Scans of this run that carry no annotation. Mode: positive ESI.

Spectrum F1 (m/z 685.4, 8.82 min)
* 123.0, 119
* 159.0, 121
* 227.0, 220
* 568.7, 106
* 572.8, 106
* 653.4, 115
* 683.4, 119
* 683.6, 119
* 685.4, 1000
* 685.7, 108

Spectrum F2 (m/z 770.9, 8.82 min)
* 139.2, 136
* 141.9, 139
* 155.8, 174
* 159.0, 844
* 227.0, 1000
* 362.9, 292
* 519.4, 146
* 599.5, 159
* 718.5, 146
* 768.7, 141

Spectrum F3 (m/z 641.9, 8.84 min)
* 155.1, 382
* 163.0, 331
* 181.1, 331
* 185.9, 299
* 186.9, 299
* 243.9, 318
* 370.1, 312
* 371.2, 853
* 640.4, 592
* 641.9, 1000

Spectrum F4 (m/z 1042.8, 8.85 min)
* 196.7, 187
* 227.0, 1000
* 228.0, 264
* 268.5, 209
* 362.9, 341
* 362.9, 271
* 377.6, 187
* 430.9, 249
* 651.1, 198
* 781.1, 190

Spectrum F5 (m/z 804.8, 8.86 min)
* 159.0, 660
* 177.1, 320
* 217.1, 347
* 227.0, 1000
* 279.1, 313
* 331.2, 413
* 395.2, 340
* 400.3, 387
* 593.9, 360
* 802.6, 340

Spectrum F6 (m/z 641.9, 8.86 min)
* 283.3, 1000
* 352.8, 364
* 371.2, 839
* 431.4, 385
* 461.4, 364
* 488.9, 364
* 638.5, 364
* 640.4, 629
* 641.6, 531
* 641.9, 979

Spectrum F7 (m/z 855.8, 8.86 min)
* 159.0, 340
* 227.0, 1000
* 271.0, 420
* 313.2, 407
* 396.9, 407
* 494.8, 347
* 825.0, 360
* 853.6, 433
* 853.7, 360
* 855.7, 353

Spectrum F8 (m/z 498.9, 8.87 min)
* 131.7, 272
* 159.0, 1000
* 161.1, 233
* 184.9, 416
* 193.1, 243
* 227.0, 431
* 228.0, 277
* 300.9, 238
* 495.8, 267
* 496.8, 233

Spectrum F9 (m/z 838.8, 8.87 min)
* 159.0, 457
* 161.0, 112
* 226.6, 102
* 227.0, 1000
* 294.9, 129
* 362.9, 329
* 377.2, 169
* 422.8, 102
* 430.9, 206
* 838.6, 180

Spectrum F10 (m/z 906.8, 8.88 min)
* 159.0, 600
* 226.8, 162
* 227.0, 1000
* 228.0, 154
* 294.9, 135
* 362.9, 403
* 430.9, 370
* 432.9, 173
* 512.4, 165
* 905.3, 141

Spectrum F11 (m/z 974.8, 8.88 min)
* 68.0, 107
* 178.0, 101
* 227.0, 1000
* 294.9, 107
* 362.9, 195
* 430.9, 313
* 440.9, 105
* 498.9, 163
* 770.8, 115
* 804.5, 109

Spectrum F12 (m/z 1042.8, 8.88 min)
* 159.0, 467
* 207.8, 287
* 227.0, 1000
* 266.5, 267
* 362.9, 302
* 430.9, 477
* 433.9, 267
* 498.9, 580
* 566.9, 385
* 634.8, 415

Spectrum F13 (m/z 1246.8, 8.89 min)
* 106.3, 218
* 159.0, 313
* 227.0, 1000
* 362.9, 607
* 430.9, 302
* 430.9, 373
* 498.9, 322
* 566.9, 294
* 569.7, 258
* 1081.2, 222

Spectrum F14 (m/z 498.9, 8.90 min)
* 92.4, 238
* 113.5, 252
* 158.7, 282
* 159.0, 1000
* 160.0, 257
* 226.9, 584
* 227.0, 243
* 465.8, 277
* 467.3, 238
* 498.8, 248

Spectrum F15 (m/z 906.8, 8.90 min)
* 159.0, 285
* 178.5, 86
* 227.0, 1000
* 237.1, 84
* 295.9, 126
* 345.3, 88
* 362.9, 520
* 430.9, 172
* 498.9, 88
* 837.6, 89

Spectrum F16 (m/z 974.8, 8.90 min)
* 159.0, 268
* 227.0, 1000
* 294.9, 155
* 362.9, 423
* 430.9, 435
* 482.3, 125
* 498.9, 157
* 694.0, 113
* 760.9, 113
* 761.7, 113

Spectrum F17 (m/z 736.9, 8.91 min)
* 159.0, 298
* 173.1, 254
* 199.0, 293
* 227.0, 1000
* 329.2, 354
* 362.9, 326
* 511.3, 293
* 672.4, 332
* 721.5, 376
* 733.5, 326

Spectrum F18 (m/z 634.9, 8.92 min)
* 70.6, 130
* 159.0, 609
* 162.9, 125
* 227.0, 1000
* 227.0, 137
* 311.3, 130
* 503.3, 127
* 599.4, 127
* 632.7, 137
* 634.7, 112

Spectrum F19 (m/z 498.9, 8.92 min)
* 76.7, 131
* 91.0, 146
* 125.0, 143
* 159.0, 1000
* 162.4, 149
* 226.9, 245
* 443.3, 140
* 455.6, 137
* 496.3, 248
* 496.8, 182

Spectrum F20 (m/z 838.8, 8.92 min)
* 144.6, 139
* 159.0, 308
* 226.9, 127
* 226.9, 1000
* 227.9, 204
* 294.9, 153
* 362.9, 702
* 363.9, 171
* 428.4, 129
* 430.9, 291

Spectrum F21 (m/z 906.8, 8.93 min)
* 61.5, 107
* 159.0, 329
* 185.4, 99
* 227.0, 1000
* 228.0, 118
* 249.2, 107
* 362.9, 237
* 363.9, 126
* 430.9, 365
* 738.1, 107

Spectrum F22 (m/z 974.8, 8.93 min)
* 159.0, 100
* 227.0, 1000
* 294.9, 144
* 298.9, 102
* 362.9, 257
* 430.9, 287
* 433.1, 103
* 478.8, 102
* 566.8, 102
* 678.6, 107

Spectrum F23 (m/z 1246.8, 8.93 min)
* 100.0, 298
* 159.0, 322
* 173.7, 316
* 227.0, 1000
* 362.9, 438
* 558.8, 304
* 566.9, 456
* 602.2, 345
* 850.8, 438
* 1174.2, 316

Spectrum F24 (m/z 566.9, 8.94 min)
* 123.7, 141
* 141.0, 143
* 159.0, 562
* 160.0, 128
* 162.9, 125
* 227.0, 1000
* 230.9, 169
* 564.0, 182
* 564.4, 182
* 565.3, 128

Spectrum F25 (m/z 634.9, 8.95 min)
* 133.3, 209
* 159.0, 430
* 159.0, 155
* 172.1, 161
* 227.0, 1000
* 227.0, 161
* 362.9, 158
* 432.0, 158
* 610.4, 185
* 617.2, 176

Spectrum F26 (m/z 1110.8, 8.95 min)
* 159.0, 291
* 203.4, 134
* 227.0, 1000
* 229.0, 157
* 245.1, 141
* 349.9, 141
* 362.9, 275
* 363.9, 181
* 607.4, 147
* 750.3, 139

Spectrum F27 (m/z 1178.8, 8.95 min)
* 54.3, 288
* 201.2, 298
* 227.0, 1000
* 362.9, 626
* 430.9, 752
* 498.9, 278
* 566.9, 465
* 566.9, 313
* 592.8, 278
* 951.9, 303

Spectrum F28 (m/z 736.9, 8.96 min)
* 159.0, 471
* 184.9, 319
* 227.0, 1000
* 261.1, 251
* 328.1, 251
* 362.9, 304
* 415.8, 319
* 430.9, 272
* 707.0, 278
* 736.6, 304

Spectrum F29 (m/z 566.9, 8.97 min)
* 148.8, 171
* 159.0, 766
* 172.0, 206
* 210.1, 185
* 227.0, 1000
* 298.9, 164
* 299.0, 231
* 532.4, 185
* 541.0, 185
* 565.3, 248

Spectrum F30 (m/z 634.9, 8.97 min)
* 77.0, 107
* 140.6, 132
* 159.0, 782
* 163.2, 115
* 226.7, 100
* 227.0, 1000
* 228.0, 126
* 361.2, 111
* 631.6, 111
* 631.9, 107

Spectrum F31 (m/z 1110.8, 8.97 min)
* 95.9, 187
* 157.6, 202
* 159.0, 187
* 227.0, 1000
* 228.0, 187
* 294.9, 408
* 362.9, 751
* 430.9, 408
* 494.5, 195
* 911.8, 234

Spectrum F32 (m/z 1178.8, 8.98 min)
* 227.0, 1000
* 362.9, 377
* 430.9, 429
* 498.9, 223
* 558.3, 177
* 566.9, 181
* 648.6, 206
* 702.9, 168
* 839.6, 187
* 909.8, 168

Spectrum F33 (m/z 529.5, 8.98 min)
* 159.0, 317
* 174.9, 281
* 263.1, 342
* 303.2, 323
* 312.9, 281
* 346.8, 293
* 526.4, 317
* 527.4, 415
* 529.4, 482
* 529.5, 1000

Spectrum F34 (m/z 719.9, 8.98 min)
* 159.0, 538
* 192.0, 381
* 193.1, 435
* 226.9, 1000
* 233.2, 361
* 243.9, 395
* 314.2, 538
* 472.9, 401
* 717.1, 374
* 719.5, 415

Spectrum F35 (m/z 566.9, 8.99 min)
* 107.4, 124
* 119.6, 120
* 159.0, 1000
* 162.9, 122
* 227.0, 601
* 230.9, 131
* 232.9, 114
* 235.8, 109
* 393.3, 120
* 481.3, 112

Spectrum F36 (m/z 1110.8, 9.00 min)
* 156.3, 241
* 159.0, 391
* 226.9, 1000
* 362.9, 636
* 393.2, 245
* 430.9, 555
* 498.9, 441
* 566.9, 486
* 634.9, 232
* 1107.9, 295

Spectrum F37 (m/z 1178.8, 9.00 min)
* 159.0, 579
* 179.2, 427
* 227.0, 1000
* 242.9, 348
* 362.9, 396
* 430.9, 598
* 498.9, 659
* 566.9, 378
* 634.9, 451
* 1026.6, 366

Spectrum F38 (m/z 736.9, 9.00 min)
* 105.7, 326
* 107.1, 310
* 134.1, 289
* 227.0, 1000
* 263.9, 332
* 362.9, 663
* 430.9, 385
* 438.0, 289
* 689.5, 342
* 720.8, 294

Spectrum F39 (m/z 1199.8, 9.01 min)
* 211.7, 286
* 227.0, 1000
* 301.1, 266
* 362.9, 345
* 388.9, 251
* 430.9, 409
* 498.9, 271
* 827.8, 276
* 1181.9, 251
* 1199.8, 473

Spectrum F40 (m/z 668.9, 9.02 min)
* 162.2, 215
* 227.0, 1000
* 252.9, 219
* 303.2, 215
* 384.4, 245
* 469.3, 266
* 469.9, 210
* 579.5, 262
* 625.4, 240
* 668.5, 240

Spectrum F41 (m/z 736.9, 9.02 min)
* 91.0, 348
* 159.0, 334
* 159.0, 177
* 226.9, 1000
* 229.0, 171
* 396.9, 246
* 402.8, 171
* 430.9, 242
* 430.9, 171
* 669.5, 167

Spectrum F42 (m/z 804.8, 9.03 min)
* 87.9, 250
* 112.9, 211
* 119.0, 237
* 123.9, 254
* 159.0, 595
* 194.1, 228
* 218.5, 259
* 227.0, 1000
* 430.9, 250
* 785.2, 224

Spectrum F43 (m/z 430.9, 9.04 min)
* 91.0, 207
* 159.0, 1000
* 208.9, 176
* 219.1, 156
* 227.0, 359
* 256.2, 133
* 277.2, 148
* 311.3, 188
* 429.3, 148
* 431.3, 250

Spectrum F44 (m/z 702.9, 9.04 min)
* 81.8, 69
* 100.3, 81
* 159.0, 442
* 160.0, 148
* 213.0, 71
* 227.0, 1000
* 431.4, 69
* 431.9, 73
* 670.2, 71
* 670.5, 100

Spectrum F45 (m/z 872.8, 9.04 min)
* 159.0, 335
* 227.0, 1000
* 227.0, 310
* 362.9, 345
* 430.9, 467
* 447.9, 269
* 507.9, 269
* 598.5, 274
* 692.8, 274
* 848.6, 315

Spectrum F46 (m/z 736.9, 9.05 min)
* 159.0, 489
* 226.9, 1000
* 329.2, 744
* 332.1, 295
* 362.9, 409
* 400.2, 295
* 425.1, 307
* 535.3, 273
* 711.8, 301
* 736.5, 307

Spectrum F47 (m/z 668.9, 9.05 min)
* 111.0, 157
* 159.0, 237
* 160.0, 160
* 227.0, 1000
* 245.1, 191
* 271.6, 166
* 329.2, 268
* 634.9, 194
* 648.1, 178
* 648.2, 203

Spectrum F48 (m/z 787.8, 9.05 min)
* 74.8, 257
* 161.0, 267
* 227.0, 1000
* 230.9, 252
* 242.9, 529
* 242.9, 329
* 368.3, 300
* 472.6, 281
* 757.5, 252
* 784.9, 276

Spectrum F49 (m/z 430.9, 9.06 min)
* 91.0, 508
* 100.9, 210
* 152.0, 292
* 159.0, 1000
* 182.7, 390
* 226.9, 461
* 304.8, 251
* 311.3, 410
* 429.3, 205
* 431.3, 220

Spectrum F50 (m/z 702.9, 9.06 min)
* 147.9, 67
* 159.0, 480
* 161.0, 61
* 227.0, 1000
* 228.0, 98
* 294.9, 112
* 362.9, 108
* 380.2, 61
* 536.8, 62
* 700.6, 64

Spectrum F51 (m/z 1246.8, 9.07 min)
* 225.0, 347
* 227.0, 1000
* 362.9, 724
* 430.9, 518
* 498.9, 347
* 565.4, 312
* 566.9, 441
* 634.9, 300
* 702.9, 371
* 934.8, 459

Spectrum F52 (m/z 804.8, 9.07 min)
* 47.9, 306
* 159.0, 522
* 209.0, 278
* 227.0, 1000
* 252.9, 306
* 298.9, 289
* 329.2, 489
* 430.9, 439
* 750.0, 367
* 756.5, 333

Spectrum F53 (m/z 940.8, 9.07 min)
* 159.0, 295
* 227.0, 1000
* 228.0, 265
* 362.9, 475
* 363.0, 285
* 364.9, 265
* 430.9, 425
* 464.2, 260
* 465.2, 295
* 771.5, 310

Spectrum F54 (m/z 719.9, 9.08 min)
* 91.9, 254
* 159.0, 1000
* 226.9, 270
* 228.0, 264
* 247.1, 254
* 305.2, 270
* 635.9, 316
* 672.4, 321
* 698.1, 275
* 717.6, 342

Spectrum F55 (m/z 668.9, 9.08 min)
* 159.0, 332
* 159.0, 193
* 227.0, 1000
* 283.3, 278
* 311.3, 214
* 328.8, 169
* 329.2, 245
* 374.6, 172
* 431.3, 175
* 465.2, 196

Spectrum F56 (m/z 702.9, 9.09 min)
* 91.0, 109
* 123.0, 100
* 158.9, 139
* 159.0, 704
* 227.0, 1000
* 228.0, 121
* 329.2, 111
* 362.9, 130
* 363.9, 144
* 488.8, 106

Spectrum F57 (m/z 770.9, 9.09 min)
* 74.2, 83
* 159.0, 386
* 226.7, 76
* 227.0, 1000
* 228.0, 120
* 329.2, 105
* 362.9, 182
* 465.2, 91
* 746.8, 84
* 767.7, 83

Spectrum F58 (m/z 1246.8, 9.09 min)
* 159.0, 255
* 227.0, 1000
* 271.0, 223
* 329.2, 345
* 331.3, 181
* 362.9, 377
* 430.9, 342
* 498.9, 410
* 566.9, 306
* 634.9, 210

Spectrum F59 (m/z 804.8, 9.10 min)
* 159.0, 323
* 227.0, 1000
* 257.0, 253
* 325.0, 257
* 329.2, 478
* 362.9, 302
* 397.2, 237
* 435.9, 273
* 465.2, 625
* 802.9, 229

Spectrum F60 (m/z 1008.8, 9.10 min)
* 82.2, 223
* 133.0, 211
* 227.0, 1000
* 329.2, 629
* 430.9, 402
* 465.2, 410
* 601.2, 371
* 636.5, 275
* 702.9, 279
* 736.4, 247

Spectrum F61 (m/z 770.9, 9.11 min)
* 147.5, 70
* 159.0, 249
* 227.0, 1000
* 303.9, 63
* 329.2, 241
* 330.3, 90
* 362.9, 65
* 430.9, 73
* 465.2, 63
* 744.8, 97

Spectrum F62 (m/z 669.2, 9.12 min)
* 159.0, 604
* 226.9, 657
* 229.0, 198
* 329.2, 1000
* 465.0, 191
* 465.2, 364
* 613.5, 198
* 631.9, 223
* 648.4, 212
* 669.5, 212

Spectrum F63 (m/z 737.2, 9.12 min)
* 159.0, 516
* 227.0, 818
* 228.0, 302
* 298.9, 343
* 329.2, 1000
* 397.2, 323
* 465.2, 242
* 466.2, 278
* 637.5, 274
* 737.5, 383

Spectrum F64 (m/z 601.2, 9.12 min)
* 142.9, 269
* 159.0, 1000
* 227.0, 627
* 233.1, 217
* 291.2, 241
* 329.2, 637
* 330.2, 335
* 543.4, 222
* 599.5, 344
* 601.3, 231

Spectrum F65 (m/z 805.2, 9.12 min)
* 159.0, 495
* 226.9, 1000
* 298.9, 252
* 329.2, 636
* 330.2, 388
* 397.2, 388
* 464.3, 234
* 465.2, 687
* 540.3, 243
* 802.5, 234

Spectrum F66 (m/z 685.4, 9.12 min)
* 97.2, 302
* 102.1, 322
* 226.9, 317
* 227.0, 1000
* 329.2, 390
* 375.2, 293
* 465.2, 293
* 619.3, 273
* 683.6, 444
* 685.4, 985

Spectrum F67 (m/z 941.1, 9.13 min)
* 76.7, 337
* 207.1, 271
* 227.0, 908
* 275.2, 296
* 329.2, 704
* 330.2, 326
* 362.9, 275
* 397.2, 388
* 465.2, 1000
* 635.5, 271

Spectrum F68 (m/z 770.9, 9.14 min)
* 91.0, 152
* 158.9, 95
* 159.0, 401
* 227.0, 1000
* 329.2, 220
* 330.3, 117
* 362.9, 248
* 397.2, 91
* 711.0, 91
* 751.5, 109

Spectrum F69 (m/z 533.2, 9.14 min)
* 105.7, 343
* 128.5, 482
* 176.0, 380
* 185.2, 343
* 226.9, 511
* 230.9, 350
* 244.9, 350
* 329.2, 1000
* 530.4, 453
* 531.3, 343

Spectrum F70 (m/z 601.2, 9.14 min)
* 159.0, 175
* 227.0, 351
* 302.6, 138
* 329.2, 1000
* 330.2, 345
* 533.4, 141
* 570.4, 155
* 599.6, 141
* 601.4, 181
* 601.5, 181

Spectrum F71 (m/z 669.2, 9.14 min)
* 159.0, 1000
* 172.6, 284
* 227.0, 760
* 262.1, 255
* 292.0, 269
* 329.2, 822
* 330.3, 500
* 397.2, 260
* 502.9, 274
* 669.5, 264

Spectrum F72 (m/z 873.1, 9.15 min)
* 159.0, 908
* 166.2, 460
* 227.0, 645
* 329.2, 1000
* 330.3, 658
* 362.9, 625
* 465.2, 895
* 465.3, 362
* 466.2, 395
* 566.9, 355

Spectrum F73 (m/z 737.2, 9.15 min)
* 88.1, 356
* 135.0, 344
* 159.0, 581
* 160.0, 337
* 227.0, 413
* 329.2, 1000
* 397.2, 444
* 465.2, 719
* 669.4, 375
* 702.4, 375

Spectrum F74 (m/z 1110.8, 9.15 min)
* 227.0, 1000
* 294.9, 137
* 329.2, 219
* 330.2, 153
* 362.9, 284
* 397.2, 133
* 430.9, 532
* 498.9, 207
* 601.2, 153
* 669.2, 133

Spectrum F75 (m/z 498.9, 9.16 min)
* 91.0, 290
* 158.1, 242
* 159.0, 1000
* 162.9, 202
* 179.0, 194
* 227.0, 766
* 266.9, 194
* 275.1, 218
* 428.2, 194
* 486.7, 222

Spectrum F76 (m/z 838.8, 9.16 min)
* 83.5, 83
* 159.0, 262
* 227.0, 1000
* 294.9, 172
* 329.2, 84
* 330.2, 87
* 362.9, 361
* 363.9, 143
* 430.9, 174
* 819.5, 84

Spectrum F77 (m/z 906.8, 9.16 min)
* 159.0, 147
* 227.0, 1000
* 229.0, 76
* 294.9, 89
* 329.2, 87
* 362.9, 289
* 430.9, 298
* 465.2, 69
* 498.9, 92
* 498.9, 69

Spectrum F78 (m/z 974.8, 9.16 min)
* 159.0, 246
* 227.0, 1000
* 294.9, 148
* 362.9, 479
* 397.2, 120
* 430.9, 312
* 465.2, 128
* 498.9, 143
* 566.9, 109
* 569.4, 96

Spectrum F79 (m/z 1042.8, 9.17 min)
* 159.0, 298
* 227.0, 900
* 298.9, 259
* 362.9, 1000
* 363.0, 166
* 430.9, 448
* 458.8, 188
* 498.9, 198
* 566.9, 249
* 838.8, 144

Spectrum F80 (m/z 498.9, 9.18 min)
* 107.5, 325
* 159.0, 1000
* 160.0, 314
* 162.9, 356
* 178.5, 320
* 187.1, 289
* 227.0, 758
* 298.9, 474
* 299.0, 294
* 496.3, 340

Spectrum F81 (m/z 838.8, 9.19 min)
* 57.9, 92
* 159.0, 357
* 227.0, 1000
* 276.7, 89
* 294.9, 167
* 329.2, 116
* 362.9, 658
* 430.9, 182
* 431.9, 110
* 683.7, 88

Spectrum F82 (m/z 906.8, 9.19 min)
* 131.9, 111
* 159.0, 489
* 221.1, 117
* 227.0, 1000
* 228.0, 158
* 294.9, 236
* 338.9, 117
* 362.9, 925
* 430.9, 386
* 786.7, 115

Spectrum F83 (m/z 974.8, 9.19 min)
* 79.0, 93
* 109.3, 94
* 160.0, 137
* 227.0, 1000
* 362.9, 444
* 430.9, 512
* 431.0, 125
* 431.9, 125
* 498.9, 172
* 838.8, 98

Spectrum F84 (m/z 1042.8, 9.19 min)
* 159.0, 229
* 227.0, 1000
* 228.0, 114
* 294.9, 108
* 362.9, 163
* 430.9, 313
* 498.9, 198
* 566.9, 187
* 634.9, 112
* 839.8, 123

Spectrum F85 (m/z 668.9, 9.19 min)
* 159.0, 840
* 215.3, 203
* 227.0, 1000
* 229.0, 195
* 317.2, 203
* 329.2, 307
* 330.9, 255
* 355.9, 199
* 362.9, 329
* 434.9, 195

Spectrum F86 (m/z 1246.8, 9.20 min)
* 154.8, 224
* 227.0, 1000
* 229.0, 228
* 362.9, 307
* 363.0, 241
* 415.7, 294
* 429.6, 241
* 430.9, 412
* 566.9, 285
* 567.9, 250

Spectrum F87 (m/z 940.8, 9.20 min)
* 159.0, 409
* 221.1, 327
* 227.0, 937
* 293.2, 377
* 329.2, 1000
* 465.2, 371
* 565.1, 478
* 697.3, 321
* 886.2, 333
* 932.8, 403

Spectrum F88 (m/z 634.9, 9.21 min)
* 66.3, 109
* 72.0, 107
* 142.0, 103
* 159.0, 1000
* 160.0, 162
* 195.1, 129
* 227.0, 433
* 228.0, 123
* 264.9, 115
* 565.2, 107

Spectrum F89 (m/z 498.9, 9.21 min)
* 91.0, 154
* 126.4, 151
* 143.3, 151
* 144.9, 151
* 159.0, 1000
* 160.0, 222
* 163.0, 148
* 195.2, 167
* 230.9, 167
* 249.1, 138

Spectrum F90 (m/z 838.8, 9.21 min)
* 159.0, 248
* 163.7, 110
* 227.0, 1000
* 227.0, 236
* 285.1, 106
* 294.9, 128
* 345.2, 106
* 362.9, 529
* 363.9, 117
* 430.9, 390

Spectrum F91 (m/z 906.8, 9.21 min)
* 157.3, 156
* 159.0, 571
* 190.3, 144
* 227.0, 1000
* 294.9, 242
* 362.9, 600
* 430.9, 403
* 502.9, 134
* 566.9, 141
* 774.9, 139

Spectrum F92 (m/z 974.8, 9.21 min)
* 227.0, 1000
* 331.3, 161
* 362.9, 472
* 363.9, 208
* 430.9, 581
* 537.1, 165
* 695.8, 171
* 784.6, 189
* 850.6, 205
* 964.7, 165

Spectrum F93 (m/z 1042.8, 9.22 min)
* 75.3, 219
* 159.0, 362
* 193.6, 248
* 227.0, 1000
* 362.9, 907
* 430.9, 654
* 481.3, 219
* 498.9, 468
* 499.0, 244
* 566.9, 224

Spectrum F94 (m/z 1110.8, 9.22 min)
* 57.1, 151
* 62.7, 178
* 227.0, 1000
* 362.9, 242
* 430.9, 500
* 498.9, 309
* 530.3, 151
* 566.9, 215
* 634.9, 151
* 1107.2, 164

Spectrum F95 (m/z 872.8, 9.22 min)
* 91.0, 263
* 149.0, 253
* 159.0, 305
* 176.0, 263
* 193.5, 263
* 227.0, 1000
* 391.2, 274
* 465.2, 274
* 511.0, 274
* 808.7, 247

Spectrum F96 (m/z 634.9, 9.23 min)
* 54.3, 81
* 93.0, 78
* 109.1, 68
* 111.1, 76
* 159.0, 1000
* 222.6, 68
* 227.0, 528
* 227.0, 89
* 280.1, 69
* 525.3, 102

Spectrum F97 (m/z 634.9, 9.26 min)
* 61.2, 323
* 91.0, 246
* 159.0, 1000
* 215.1, 279
* 226.9, 923
* 230.9, 240
* 260.9, 279
* 268.9, 257
* 284.9, 262
* 587.5, 262

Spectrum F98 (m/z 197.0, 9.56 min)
* 121.0, 319
* 125.3, 284
* 126.9, 255
* 139.0, 902
* 153.0, 314
* 157.0, 1000
* 157.0, 265
* 159.0, 348
* 173.0, 377
* 175.0, 265

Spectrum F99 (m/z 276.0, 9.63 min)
* 66.2, 230
* 149.9, 315
* 165.9, 494
* 167.2, 237
* 183.9, 296
* 186.4, 222
* 198.9, 362
* 200.9, 370
* 216.9, 319
* 234.9, 1000

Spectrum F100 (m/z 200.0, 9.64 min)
* 121.0, 592
* 121.0, 346
* 121.9, 450
* 122.9, 446
* 139.0, 635
* 141.0, 422
* 151.0, 417
* 157.0, 616
* 175.0, 1000
* 177.0, 673

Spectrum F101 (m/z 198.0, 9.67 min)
* 94.9, 195
* 121.0, 289
* 139.0, 564
* 141.0, 409
* 157.0, 305
* 159.0, 315
* 171.0, 285
* 175.0, 1000
* 177.0, 225
* 177.0, 309

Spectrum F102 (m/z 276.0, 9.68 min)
* 165.9, 347
* 167.9, 339
* 168.9, 399
* 177.9, 294
* 185.9, 298
* 198.9, 1000
* 213.9, 306
* 216.9, 448
* 235.0, 557
* 235.0, 306

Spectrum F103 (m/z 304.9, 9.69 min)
* 209.9, 321
* 227.9, 740
* 229.9, 332
* 231.9, 304
* 237.9, 398
* 244.4, 309
* 245.9, 1000
* 259.2, 359
* 263.9, 972
* 264.9, 376

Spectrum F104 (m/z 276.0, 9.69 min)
* 167.9, 222
* 168.9, 330
* 183.9, 417
* 186.9, 193
* 193.9, 169
* 198.9, 290
* 201.9, 214
* 208.5, 164
* 216.9, 591
* 235.0, 1000

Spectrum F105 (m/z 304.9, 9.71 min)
* 90.6, 252
* 207.9, 407
* 209.9, 465
* 227.9, 1000
* 234.4, 226
* 236.9, 230
* 245.9, 367
* 263.9, 858
* 271.4, 230
* 281.9, 376

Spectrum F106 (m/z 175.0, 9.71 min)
* 57.5, 400
* 98.0, 436
* 140.0, 500
* 141.0, 464
* 154.0, 536
* 157.0, 436
* 158.0, 464
* 159.0, 845
* 164.0, 491
* 175.0, 1000

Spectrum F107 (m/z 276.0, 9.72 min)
* 133.9, 405
* 178.9, 300
* 180.9, 423
* 181.9, 396
* 183.9, 516
* 198.9, 630
* 213.9, 282
* 216.9, 758
* 235.0, 1000
* 237.0, 366

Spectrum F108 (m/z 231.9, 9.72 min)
* 60.4, 514
* 150.9, 477
* 160.9, 495
* 180.9, 477
* 186.4, 598
* 190.9, 514
* 196.6, 495
* 196.9, 514
* 204.4, 626
* 209.9, 1000

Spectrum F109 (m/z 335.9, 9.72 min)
* 74.9, 207
* 185.9, 222
* 201.9, 207
* 230.4, 212
* 272.3, 207
* 272.9, 227
* 276.9, 1000
* 277.9, 310
* 294.9, 310
* 312.9, 404

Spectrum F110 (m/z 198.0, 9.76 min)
* 47.3, 390
* 122.9, 710
* 139.0, 465
* 140.0, 377
* 141.0, 447
* 157.0, 1000
* 159.0, 547
* 162.0, 459
* 175.0, 585
* 177.0, 830

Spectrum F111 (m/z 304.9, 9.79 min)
* 186.9, 332
* 204.9, 288
* 209.9, 435
* 210.2, 310
* 227.9, 1000
* 237.9, 440
* 243.9, 321
* 245.9, 332
* 245.9, 288
* 263.9, 984

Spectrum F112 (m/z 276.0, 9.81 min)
* 165.9, 350
* 167.9, 650
* 183.9, 589
* 198.9, 828
* 199.9, 381
* 200.9, 371
* 208.9, 462
* 216.9, 792
* 217.9, 599
* 235.0, 1000

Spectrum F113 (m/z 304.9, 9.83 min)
* 73.6, 365
* 209.9, 370
* 227.9, 560
* 232.4, 285
* 237.4, 355
* 237.9, 540
* 242.9, 285
* 245.9, 630
* 263.9, 1000
* 268.9, 340

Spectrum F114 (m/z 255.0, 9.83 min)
* 139.9, 286
* 167.9, 311
* 183.9, 320
* 198.9, 1000
* 200.9, 581
* 216.9, 307
* 217.9, 332
* 234.9, 403
* 236.0, 407
* 236.9, 328

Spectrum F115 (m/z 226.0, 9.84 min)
* 60.5, 290
* 114.9, 274
* 139.0, 1000
* 149.9, 263
* 157.0, 347
* 167.0, 521
* 168.9, 389
* 175.0, 332
* 187.9, 284
* 191.4, 263

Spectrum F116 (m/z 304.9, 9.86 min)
* 73.6, 246
* 209.9, 242
* 217.9, 256
* 227.9, 372
* 237.9, 679
* 245.9, 428
* 246.9, 316
* 263.9, 1000
* 264.9, 228
* 299.8, 237

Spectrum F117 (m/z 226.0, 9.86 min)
* 45.1, 283
* 118.9, 337
* 121.0, 255
* 139.0, 489
* 140.0, 255
* 157.0, 418
* 171.9, 261
* 175.0, 1000
* 176.0, 375
* 202.9, 283

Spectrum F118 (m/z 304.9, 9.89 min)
* 84.2, 199
* 114.6, 199
* 156.4, 208
* 227.9, 652
* 237.9, 496
* 245.9, 411
* 261.9, 415
* 263.9, 1000
* 265.9, 267
* 277.4, 229

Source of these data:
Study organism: Actinomyces
MS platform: maXis
Study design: Fractions of extracts from 39 marine-derived actinomycete bacterial strains were analysed by LC-MS for natural product discovery. Solvent blanks are interspersed between samples. No experimental comparison is designed.
Study: ICBG Stuffs Upload
